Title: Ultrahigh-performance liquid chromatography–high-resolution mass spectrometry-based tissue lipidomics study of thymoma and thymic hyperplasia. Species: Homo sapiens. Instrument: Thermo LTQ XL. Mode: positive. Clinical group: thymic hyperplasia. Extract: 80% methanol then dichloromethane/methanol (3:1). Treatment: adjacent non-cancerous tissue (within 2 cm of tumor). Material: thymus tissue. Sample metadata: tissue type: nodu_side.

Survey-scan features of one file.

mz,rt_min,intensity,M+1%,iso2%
810.646,8.61,3.6e4,-,-
756.591,8.61,2.4e4,57,-
760.695,8.61,2.2e4,-,-
735.640,8.61,1.6e4,-,-
734.434,8.61,1.3e4,-,-
734.485,8.61,1.3e4,-,-
103.131,8.61,1.2e4,-,-
734.728,8.61,1.1e4,-,-
798.625,8.61,8.8e3,-,-
227.164,8.61,8.1e3,-,-
862.630,8.63,4.0e4,-,-
406.328,8.63,2.6e4,27,-
820.582,8.63,1.1e4,-,-
729.553,8.63,9.5e3,-,-
706.593,8.63,7.7e3,-,-
356.352,8.63,7.5e3,-,-
734.540,8.64,9.0e4,49,10
735.538,8.64,4.0e4,21,-
734.521,8.64,2.9e4,-,-
762.627,8.64,1.5e4,-,-
761.502,8.64,1.3e4,-,-
760.348,8.64,9.1e3,90,-
760.819,8.64,9.1e3,-,-
734.528,8.66,3.3e4,-,-
734.661,8.66,1.6e4,57,-
761.491,8.66,1.4e4,-,-
113.107,8.66,1.1e4,-,-
760.804,8.66,8.7e3,-,-
339.345,8.66,8.1e3,-,-
734.670,8.67,2.0e4,47,-
422.302,8.67,1.6e4,-,-
787.546,8.67,1.3e4,-,-
762.563,8.67,1.3e4,-,-
760.758,8.67,8.6e3,-,-
821.586,8.67,8.3e3,-,-
762.538,8.67,7.9e3,-,-
734.476,8.69,1.8e4,-,-
812.656,8.69,1.0e4,-,-
537.535,8.69,9.6e3,-,-
772.078,8.69,7.9e3,-,-
